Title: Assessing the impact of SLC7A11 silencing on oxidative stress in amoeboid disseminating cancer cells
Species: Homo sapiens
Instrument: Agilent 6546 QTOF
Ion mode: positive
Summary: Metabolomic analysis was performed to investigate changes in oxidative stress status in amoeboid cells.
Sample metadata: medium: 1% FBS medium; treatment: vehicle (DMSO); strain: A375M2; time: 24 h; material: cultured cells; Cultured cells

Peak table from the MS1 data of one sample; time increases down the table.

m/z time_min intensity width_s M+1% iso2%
613.290 10.48 1.3e4 4 - -
1014.754 10.48 1.1e4 12 - -
1082.473 10.48 1.0e4 11 - -
1159.642 10.48 9.1e3 10 - -
1159.713 10.48 9.0e3 11 - -
1014.877 10.48 8.6e3 8 - -
1159.509 10.48 8.2e3 7 - -
1065.516 10.48 7.8e3 5 - -
1172.062 10.48 7.5e3 11 - -
1025.689 10.48 7.5e3 7 - -
1090.737 10.48 6.7e3 13 - -
166.046 10.48 6.7e3 6 - -
1083.864 10.48 5.9e3 9 - -
980.546 10.48 5.8e3 4 - -
1239.081 10.48 5.7e3 11 - -
1083.728 10.48 5.6e3 8 - -
1093.861 10.48 5.5e3 9 - -
757.440 10.49 1.0e4 5 - -
1082.606 10.49 7.9e3 8 - -
1159.850 10.49 7.4e3 7 - -
486.228 10.49 7.4e3 4 - -
1159.280 10.49 6.5e3 12 148 -
1090.675 10.49 6.4e3 8 - -
1159.726 10.49 6.2e3 9 - -
1248.685 10.49 6.0e3 5 - -
1090.534 10.49 5.9e3 11 99 -
1008.375 10.49 5.5e3 12 - -
1022.505 10.49 5.5e3 7 - -
1082.202 10.51 1.4e4 11 - -
1082.266 10.51 1.3e4 14 - -
1014.692 10.51 9.3e3 11 - -
980.302 10.51 6.5e3 5 - -
1094.136 10.51 6.5e3 7 - -
1093.993 10.51 5.8e3 7 - -
1150.427 10.51 5.8e3 6 - -
574.266 10.51 5.6e3 11 - -
1082.140 10.53 8.3e3 7 - -
1157.417 10.53 6.7e3 7 - -
1090.658 10.53 5.6e3 7 - -
195.111 10.54 1.3e4 9 - -
384.201 10.56 2.6e4 6 37 -
745.412 10.56 2.0e4 6 38 -
1157.569 10.58 6.8e3 9 - -
771.420 10.58 5.7e3 5 - -
1088.595 10.58 5.5e3 6 - -
439.226 10.63 1.3e4 5 - -
414.127 10.63 1.1e4 6 - -
655.233 10.63 9.9e3 8 38 -
269.109 10.63 5.6e3 15 - -
249.155 10.64 7.2e3 30 - -
323.117 10.64 6.1e3 5 - -
406.213 10.66 1.5e4 6 58 -
158.025 10.66 1.4e4 15 - -
295.111 10.66 1.1e4 9 - -
789.438 10.66 1.0e4 5 60 -
701.486 10.66 9.1e3 4 - -
586.028 10.68 1.9e4 15 - -
184.041 10.68 1.3e4 14 - -
202.051 10.68 1.0e4 14 - -
353.153 10.68 6.1e3 8 - -
326.128 10.69 3.3e4 7 24 -
521.303 10.69 1.2e4 5 - -
366.076 10.69 1.1e4 15 - -
197.988 10.69 1.1e4 15 - -
386.135 10.69 1.0e4 6 - -
364.081 10.69 9.8e3 6 - -
181.095 10.69 8.3e3 6 - -
314.168 10.69 6.8e3 9 - -
199.051 10.69 5.8e3 12 - -
213.085 10.69 5.4e3 12 - -
291.092 10.71 1.9e4 6 - -
540.039 10.71 9.5e3 6 - -
305.108 10.71 6.9e3 5 - -
515.020 10.71 5.3e3 5 - -
295.093 10.73 3.3e4 6 - -
579.232 10.73 2.9e4 5 34 -
557.250 10.73 2.7e4 5 25 -
112.111 10.73 2.6e4 6 - -
857.354 10.73 2.5e4 4 49 -
229.152 10.73 2.3e4 6 - -
460.250 10.73 2.3e4 5 31 -
143.080 10.73 2.0e4 6 - -
141.101 10.73 1.8e4 6 - -
183.147 10.73 1.7e4 6 - -
551.234 10.73 1.5e4 4 - -
251.100 10.73 1.4e4 7 - -
158.116 10.73 1.2e4 6 - -
317.084 10.73 1.0e4 4 - -
694.203 10.73 9.8e3 5 - -
647.018 10.73 9.3e3 5 - -
325.122 10.73 8.8e3 6 - -
666.205 10.73 8.5e3 5 - -
672.220 10.73 8.3e3 5 - -
509.003 10.73 7.8e3 5 - -
128.069 10.73 7.5e3 13 - -
727.196 10.73 7.1e3 4 - -
535.262 10.73 6.9e3 4 - -
114.054 10.73 6.9e3 7 - -
455.079 10.73 6.6e3 4 - -
573.216 10.73 6.2e3 4 - -
